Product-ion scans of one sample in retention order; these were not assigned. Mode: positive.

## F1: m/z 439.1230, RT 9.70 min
Ion m/z,Intensity
127.014,63
179.044,73
195.039,156
209.054,49
227.043,60
257.054,37
283.105,116
313.116,999
383.060,54
439.122,979

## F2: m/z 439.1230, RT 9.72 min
Ion m/z,Intensity
195.020,111
283.064,94
313.083,999
324.920,57
327.011,45
382.987,163
409.159,48
420.488,28
421.139,222
422.248,37

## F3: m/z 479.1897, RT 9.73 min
Ion m/z,Intensity
111.019,55
163.050,93
179.044,76
181.023,182
193.059,78
283.105,120
313.115,307
369.177,692
423.127,788
479.189,999

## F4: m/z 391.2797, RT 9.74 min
Ion m/z,Intensity
149.021,999
161.034,183
167.032,80
179.044,63
193.098,40
335.039,122

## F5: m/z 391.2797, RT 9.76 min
Ion m/z,Intensity
71.078,96
113.151,249
148.952,786
160.962,40
167.007,218
261.012,263
279.165,999
335.104,275
373.161,252
374.054,42

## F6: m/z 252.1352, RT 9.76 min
Ion m/z,Intensity
117.068,222
220.109,488
252.135,999

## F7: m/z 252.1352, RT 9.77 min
Ion m/z,Intensity
145.137,136
178.034,114
180.200,96
192.070,134
205.017,110
209.159,98
220.134,999
221.087,122
224.248,221
234.198,679

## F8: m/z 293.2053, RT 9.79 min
Ion m/z,Intensity
91.053,18
95.084,16
105.032,18
109.100,17
151.110,16
227.922,34
274.213,73
275.216,36
276.092,18
293.206,999

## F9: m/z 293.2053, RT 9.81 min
Ion m/z,Intensity
151.157,113
205.164,148
209.136,134
233.132,123
235.116,108
247.169,124
252.190,109
257.269,184
274.082,202
275.173,999

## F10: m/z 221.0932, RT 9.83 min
Ion m/z,Intensity
117.118,111
137.032,63
143.019,211
159.185,127
162.952,69
165.126,78
180.032,162
193.178,549
203.072,999
203.811,114

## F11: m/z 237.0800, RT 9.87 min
Ion m/z,Intensity
105.098,44
135.076,27
167.074,182
177.124,38
191.151,39
193.073,39
194.974,999
209.133,62
219.111,358
220.056,29

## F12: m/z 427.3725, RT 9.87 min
Ion m/z,Intensity
99.117,29
101.058,527
105.032,48
111.042,999
129.053,657
136.060,77
147.063,71
229.100,35
269.207,53
409.222,333

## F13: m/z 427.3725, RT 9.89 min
Ion m/z,Intensity
111.078,47
128.965,125
140.942,28
269.123,999
287.170,262
298.027,21
307.202,21
409.210,176
410.181,77

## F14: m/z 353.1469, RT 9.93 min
Ion m/z,Intensity
231.148,100
233.062,290
275.051,160
279.225,129
293.108,553
294.088,79
311.036,118
321.110,122
335.202,999
336.034,105

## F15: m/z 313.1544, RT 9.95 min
Ion m/z,Intensity
193.015,999
207.204,133
217.149,51
235.110,46
253.136,517
257.035,69
267.240,109
271.211,367
277.273,58
295.187,490

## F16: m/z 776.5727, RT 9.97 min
Ion m/z,Intensity
591.579,999
608.337,99
629.473,220
647.313,211
718.055,130
732.955,96
740.103,113
758.057,228
759.377,242
760.066,188

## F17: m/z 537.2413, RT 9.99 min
Ion m/z,Intensity
147.078,126
149.043,153
281.048,123
299.056,118
300.058,153
369.179,101
407.084,96
416.031,153
423.128,235
479.189,999

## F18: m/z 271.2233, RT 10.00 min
Ion m/z,Intensity
168.004,999
181.031,83
181.983,51
213.908,60
229.919,87
230.004,53
230.925,99
231.918,742
240.229,60
241.914,177

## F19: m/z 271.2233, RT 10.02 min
Ion m/z,Intensity
125.115,56
166.885,56
172.992,87
187.061,139
215.122,90
239.204,65
243.089,311
253.149,999
254.272,304
271.225,139

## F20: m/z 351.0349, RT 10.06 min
Ion m/z,Intensity
141.052,55
165.002,52
226.965,55
277.212,59
291.148,102
315.267,52
332.196,88
333.228,198
334.217,54
351.031,999

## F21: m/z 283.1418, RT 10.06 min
Ion m/z,Intensity
129.068,10
227.043,26
227.080,460
283.142,999

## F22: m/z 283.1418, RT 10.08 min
Ion m/z,Intensity
133.049,69
177.148,63
223.172,66
227.040,876
241.167,173
247.293,89
251.099,94
255.201,81
265.275,999
266.230,135

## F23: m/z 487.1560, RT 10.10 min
Ion m/z,Intensity
340.176,154
387.307,173
388.196,289
427.227,292
429.161,176
431.303,113
451.088,278
459.982,135
468.991,999
469.806,306

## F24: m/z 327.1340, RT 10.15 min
Ion m/z,Intensity
105.037,999
129.076,37
205.069,254
207.045,562
249.126,34
250.967,50
309.163,73

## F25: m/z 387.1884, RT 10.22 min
Ion m/z,Intensity
175.013,121
231.075,78
275.064,91
331.126,999
387.188,109

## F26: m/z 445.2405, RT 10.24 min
Ion m/z,Intensity
167.113,147
279.189,137
325.390,223
328.216,96
382.056,75
385.256,234
427.285,500
429.131,999
436.173,226
436.991,292

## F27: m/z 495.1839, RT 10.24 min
Ion m/z,Intensity
127.014,102
179.044,118
181.023,291
195.039,121
209.054,78
283.105,177
313.116,526
369.177,925
439.122,999
495.183,785

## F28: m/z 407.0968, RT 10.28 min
Ion m/z,Intensity
211.133,63
225.046,74
329.257,118
346.955,147
351.004,999
371.404,99
372.219,117
375.226,153
389.291,667
398.290,63

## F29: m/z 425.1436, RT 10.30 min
Ion m/z,Intensity
196.217,73
289.034,71
305.104,160
365.131,562
379.398,86
381.041,114
389.109,143
394.826,71
407.220,999
408.437,118

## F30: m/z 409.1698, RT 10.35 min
Ion m/z,Intensity
331.166,219
349.183,120
351.160,91
356.381,86
363.383,81
373.260,103
374.313,252
377.093,422
391.220,999
392.224,792

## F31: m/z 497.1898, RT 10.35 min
Ion m/z,Intensity
181.023,209
313.115,133
314.119,147
315.121,311
369.177,201
370.181,141
371.184,762
440.125,245
441.127,999
497.189,960

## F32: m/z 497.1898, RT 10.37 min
Ion m/z,Intensity
370.229,34
371.264,141
437.162,93
439.297,58
440.143,247
441.149,999
442.032,28
479.439,140
480.387,90
488.954,46

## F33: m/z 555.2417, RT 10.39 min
Ion m/z,Intensity
481.908,172
492.360,237
495.160,137
496.205,166
497.311,971
510.514,217
513.095,213
537.070,615
538.283,999
546.715,306

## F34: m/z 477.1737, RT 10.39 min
Ion m/z,Intensity
147.115,59
163.013,30
260.988,297
289.020,39
337.019,869
393.081,999
421.111,61
449.142,78
475.164,22
477.172,42

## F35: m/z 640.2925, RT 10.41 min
Ion m/z,Intensity
106.883,47
128.105,999
146.115,449
256.718,44
439.123,62
464.668,47
490.223,44
495.184,299
511.813,52
568.207,53

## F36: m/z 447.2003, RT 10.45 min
Ion m/z,Intensity
165.029,19
241.059,7
297.120,18
335.077,6
353.183,226
358.894,13
391.138,132
407.783,29
417.780,6
447.200,999

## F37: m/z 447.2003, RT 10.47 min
Ion m/z,Intensity
141.113,27
297.203,32
307.139,45
335.177,24
353.200,630
391.119,999
406.150,31
429.229,79

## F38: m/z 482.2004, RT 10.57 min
Ion m/z,Intensity
369.107,43
422.040,65
423.029,38
425.023,47
455.153,46
464.249,145
465.190,999
465.856,43
473.772,90
474.445,39

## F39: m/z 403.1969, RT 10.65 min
Ion m/z,Intensity
283.225,270
329.187,226
343.199,105
347.130,133
357.277,102
361.204,200
362.142,159
375.139,138
385.204,999
386.318,176

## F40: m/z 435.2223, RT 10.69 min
Ion m/z,Intensity
209.067,29
211.032,70
212.996,50
320.996,303
322.900,999
324.947,364
375.035,56
379.208,30
417.218,50
418.167,29

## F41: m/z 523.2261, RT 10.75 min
Ion m/z,Intensity
338.343,101
385.328,130
463.168,178
465.270,999
478.252,73
479.346,52
492.469,66
501.822,102
505.084,729
506.300,83

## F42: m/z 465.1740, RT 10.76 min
Ion m/z,Intensity
331.237,31
377.093,28
387.196,645
409.117,284
433.165,999
447.349,22

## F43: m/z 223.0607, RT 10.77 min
Ion m/z,Intensity
105.032,274
107.048,12
117.069,8
129.068,10
145.063,44
164.955,13
205.098,25
207.029,233
209.009,139
223.060,999

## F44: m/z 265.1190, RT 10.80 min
Ion m/z,Intensity
104.991,659
143.060,33
146.970,67
161.109,36
205.004,71
206.181,45
209.122,35
223.009,999
229.228,53
247.105,505

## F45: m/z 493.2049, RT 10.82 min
Ion m/z,Intensity
313.140,24
369.168,235
433.113,30
437.099,999
438.055,32
448.255,65
451.249,34
475.259,73
484.975,24

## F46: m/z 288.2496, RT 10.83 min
Ion m/z,Intensity
106.085,999
177.065,29
178.068,97
227.197,370
265.938,21
270.239,48
288.249,406

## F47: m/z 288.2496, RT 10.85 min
Ion m/z,Intensity
88.098,141
106.081,999
177.159,26
178.121,56
200.178,22
227.217,427
229.149,26
252.186,31
270.265,247
271.230,88

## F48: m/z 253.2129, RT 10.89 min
Ion m/z,Intensity
97.074,31
111.084,51
141.049,49
151.057,55
165.053,48
179.169,33
207.104,184
217.131,397
225.239,31
235.146,999

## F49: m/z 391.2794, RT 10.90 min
Ion m/z,Intensity
113.064,306
148.972,809
166.963,185
261.030,248
279.100,999
331.007,29
373.091,69

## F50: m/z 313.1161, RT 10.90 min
Ion m/z,Intensity
91.053,82
105.032,773
115.053,68
149.021,42
175.013,280
193.098,401
227.043,180
257.053,335
271.224,49
313.116,999

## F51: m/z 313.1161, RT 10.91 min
Ion m/z,Intensity
82.989,197
105.034,221
174.901,280
193.026,770
204.996,751
239.024,297
253.127,919
257.061,793
271.245,999
295.161,995

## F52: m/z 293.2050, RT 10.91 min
Ion m/z,Intensity
91.054,18
95.084,16
227.923,34
229.920,35
253.921,28
261.143,20
265.939,14
274.213,139
275.215,48
293.206,999

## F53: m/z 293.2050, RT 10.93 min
Ion m/z,Intensity
149.090,47
165.133,66
211.183,92
233.153,376
237.101,50
247.130,95
257.216,286
265.161,261
275.259,999
276.196,140

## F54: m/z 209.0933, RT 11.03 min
Ion m/z,Intensity
105.007,82
111.101,84
131.037,353
133.177,79
135.055,135
153.119,295
163.064,172
168.133,77
191.167,999
192.108,109

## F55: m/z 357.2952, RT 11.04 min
Ion m/z,Intensity
91.053,102
105.032,357
115.037,158
227.922,53
240.228,217
267.964,394
298.844,59
316.854,999
326.849,265
339.182,45

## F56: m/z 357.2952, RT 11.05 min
Ion m/z,Intensity
113.134,182
114.972,394
133.004,176
227.137,140
240.258,218
245.115,999
263.108,192
297.056,160
339.134,685
341.001,254

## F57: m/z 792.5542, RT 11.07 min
Ion m/z,Intensity
449.419,151
605.651,215
606.609,163
607.765,990
610.631,123
700.341,113
705.673,179
707.745,118
774.530,546
775.660,999

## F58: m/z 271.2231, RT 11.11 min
Ion m/z,Intensity
128.952,57
168.004,999
181.030,52
196.009,61
229.920,135
230.924,140
231.918,843
240.229,111
241.914,231
253.155,53

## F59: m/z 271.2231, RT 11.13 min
Ion m/z,Intensity
157.136,83
171.016,69
187.035,64
193.132,207
197.093,218
235.189,707
239.247,111
243.203,152
253.241,999
254.250,117

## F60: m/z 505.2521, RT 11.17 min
Ion m/z,Intensity
205.134,21
445.284,71
446.223,23
447.206,999
448.052,23
475.388,24
487.204,130
488.187,51
496.560,89
500.143,30

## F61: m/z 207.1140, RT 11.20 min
Ion m/z,Intensity
91.053,248
129.068,999
178.075,98
179.083,100
192.090,21
207.114,818

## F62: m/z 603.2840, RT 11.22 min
Ion m/z,Intensity
95.084,185
109.100,121
155.008,700
189.161,193
203.176,175
259.238,124
269.222,589
287.233,999
361.269,282
441.234,177

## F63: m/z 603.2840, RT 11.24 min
Ion m/z,Intensity
189.180,58
269.238,770
287.146,554
317.076,277
335.048,59
343.238,75
361.239,999
441.228,128
585.247,948
586.419,173

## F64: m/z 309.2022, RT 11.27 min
Ion m/z,Intensity
115.037,385
165.052,117
175.109,65
193.119,142
203.104,60
221.114,999
231.113,61
253.140,743
277.176,48
309.202,168

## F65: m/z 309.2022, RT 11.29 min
Ion m/z,Intensity
114.994,52
161.083,37
193.174,33
221.075,588
231.071,109
253.101,999
259.230,33
263.134,74
277.117,569
291.118,95

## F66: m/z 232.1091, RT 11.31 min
Ion m/z,Intensity
106.097,54
113.096,67
140.115,56
158.007,113
175.067,131
187.015,82
188.166,45
214.179,999
215.137,315
228.082,73

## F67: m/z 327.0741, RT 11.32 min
Ion m/z,Intensity
104.992,412
205.120,188
207.009,998
220.973,155
223.178,206
249.149,191
250.912,999
253.231,120
267.097,135
309.197,403

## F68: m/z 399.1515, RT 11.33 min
Ion m/z,Intensity
98.983,115
101.058,321
101.095,79
105.032,117
111.042,538
129.053,137
143.008,125
199.070,315
247.069,999
263.100,612

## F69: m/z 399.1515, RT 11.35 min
Ion m/z,Intensity
142.975,73
198.999,95
247.107,131
255.176,528
263.111,999
273.182,122
277.052,276
279.117,130
299.103,896
381.202,167

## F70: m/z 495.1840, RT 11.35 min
Ion m/z,Intensity
127.014,93
179.044,102
181.023,288
195.039,91
209.054,79
283.106,184
313.115,530
369.177,917
439.122,999
495.183,757

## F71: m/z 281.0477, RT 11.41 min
Ion m/z,Intensity
105.031,101
121.070,69
123.136,76
197.141,65
207.116,58
221.180,60
235.179,111
239.048,92
245.223,283
263.155,999

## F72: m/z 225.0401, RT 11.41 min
Ion m/z,Intensity
105.032,999
105.068,36
147.042,55
166.955,21
207.171,29
209.025,35

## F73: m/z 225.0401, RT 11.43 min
Ion m/z,Intensity
105.012,999
123.030,49
151.119,57
165.172,49
179.164,134
183.121,63
197.127,88
207.072,625
207.875,74
208.974,324

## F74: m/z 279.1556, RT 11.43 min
Ion m/z,Intensity
95.084,690
109.100,908
121.100,398
123.115,525
135.115,231
137.131,395
149.021,999
223.130,229
243.207,300
261.217,760

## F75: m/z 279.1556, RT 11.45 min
Ion m/z,Intensity
149.018,291
167.023,153
179.072,162
205.148,999
219.188,113
223.187,231
233.166,201
243.280,326
247.154,119
261.200,853

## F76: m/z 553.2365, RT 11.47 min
Ion m/z,Intensity
465.049,83
466.276,92
490.122,87
493.152,149
495.189,999
509.015,124
516.898,114
535.156,622
536.207,115
544.512,116

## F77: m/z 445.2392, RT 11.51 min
Ion m/z,Intensity
220.988,115
333.155,149
347.154,94
369.301,103
385.073,418
387.108,85
401.171,100
427.207,528
428.136,91
429.101,999

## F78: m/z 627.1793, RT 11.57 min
Ion m/z,Intensity
117.008,113
165.029,238
179.044,104
181.023,373
313.115,401
369.177,999
407.096,329
463.157,441
571.116,206
627.179,192

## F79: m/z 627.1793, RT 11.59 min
Ion m/z,Intensity
297.054,69
327.013,62
341.400,60
369.159,582
406.998,107
449.170,83
463.185,529
539.183,67
571.105,999
595.131,205

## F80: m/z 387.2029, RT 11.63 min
Ion m/z,Intensity
105.032,268
133.084,116
175.013,200
176.015,98
232.078,82
253.213,113
275.064,62
276.067,86
331.125,244
332.129,999

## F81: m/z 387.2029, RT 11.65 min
Ion m/z,Intensity
325.194,98
328.111,101
330.172,123
331.174,265
332.106,999
343.288,166
356.158,83
358.032,101
370.177,409
371.203,999

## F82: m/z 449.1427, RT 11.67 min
Ion m/z,Intensity
147.115,125
260.988,851
318.852,43
320.850,34
337.019,462
358.891,55
360.893,41
393.081,879
409.782,170
449.142,999

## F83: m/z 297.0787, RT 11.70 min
Ion m/z,Intensity
95.084,257
105.032,505
109.100,251
121.100,134
123.115,161
135.115,164
219.078,136
261.218,294
279.228,999
281.047,191

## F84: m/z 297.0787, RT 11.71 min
Ion m/z,Intensity
223.164,25
236.943,30
239.251,21
261.199,28
279.207,810
281.045,999

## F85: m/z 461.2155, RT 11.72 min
Ion m/z,Intensity
105.032,11
165.029,113
241.059,37
297.120,63
353.182,525
405.153,192
461.215,999

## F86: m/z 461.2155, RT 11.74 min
Ion m/z,Intensity
297.145,50
349.246,52
353.195,905
367.259,41
401.197,87
405.114,999
425.267,42
431.052,50
443.227,341
444.321,78

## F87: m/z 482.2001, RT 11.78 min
Ion m/z,Intensity
419.994,56
421.976,159
423.226,147
424.335,133
438.093,76
447.336,80
459.466,53
464.082,281
465.196,999
473.858,149

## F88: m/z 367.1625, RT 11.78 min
Ion m/z,Intensity
104.105,46
105.032,121
123.115,33
184.070,189
229.920,48
247.068,63
307.147,34
349.146,39
349.212,33
367.161,999

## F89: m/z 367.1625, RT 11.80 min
Ion m/z,Intensity
247.146,161
261.189,76
285.054,72
306.991,143
308.982,999
321.236,83
323.061,157
340.021,478
349.264,835
350.095,168

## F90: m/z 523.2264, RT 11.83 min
Ion m/z,Intensity
338.291,206
385.416,389
449.140,95
450.160,356
463.142,150
465.185,747
481.311,94
504.593,94
505.220,999
506.149,298

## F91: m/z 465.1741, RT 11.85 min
Ion m/z,Intensity
331.188,29
377.131,24
387.170,577
409.115,251
433.134,999

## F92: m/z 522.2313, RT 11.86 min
Ion m/z,Intensity
337.361,781
449.099,999
462.136,129
464.170,70
466.306,225
479.221,81
495.104,69
504.276,779
505.208,817
513.472,186

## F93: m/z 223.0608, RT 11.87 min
Ion m/z,Intensity
91.053,7
105.032,189
145.063,46
164.955,29
191.083,13
205.098,19
205.156,8
207.029,224
209.008,138
223.060,999

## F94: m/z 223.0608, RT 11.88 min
Ion m/z,Intensity
105.038,26
177.086,144
205.108,170
206.980,999
207.817,22
209.040,29

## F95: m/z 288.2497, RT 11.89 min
Ion m/z,Intensity
106.085,999
177.065,21
178.068,81
227.197,396
270.239,41
288.249,207

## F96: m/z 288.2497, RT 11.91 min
Ion m/z,Intensity
88.042,125
106.079,999
178.084,23
227.254,314
228.976,27
270.258,192
271.195,59

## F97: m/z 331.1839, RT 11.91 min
Ion m/z,Intensity
98.983,72
107.048,15
108.043,28
117.068,74
175.013,118
176.986,13
231.075,32
271.242,20
275.063,28
331.183,999

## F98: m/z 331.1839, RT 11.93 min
Ion m/z,Intensity
117.009,228
209.091,172
253.025,406
254.961,219
271.197,352
275.132,196
299.146,197
313.160,999
314.278,294
331.183,163

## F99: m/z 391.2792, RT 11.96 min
Ion m/z,Intensity
113.088,272
148.971,883
166.975,194
261.067,263
278.298,32
279.125,999
331.062,33
373.187,114

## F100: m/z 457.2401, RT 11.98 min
Ion m/z,Intensity
322.208,203
325.247,135
337.289,238
383.287,122
397.166,519
399.154,277
416.135,229
439.150,999
440.278,308
448.354,126

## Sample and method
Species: Homo sapiens
Mass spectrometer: LTQ Orbitrap Velos
This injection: method: lipidomics LC-MS/MS, positive mode, C18 column, LTQ Orbitrap Velos; extract: MPLEx chloroform/methanol, organic phase (lipids); material: cultured lung cells, lipid extract; time: 0 h; treatment: mock infection; strain: Calu-3
Data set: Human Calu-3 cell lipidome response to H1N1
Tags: omics, lipidomics, H7N9
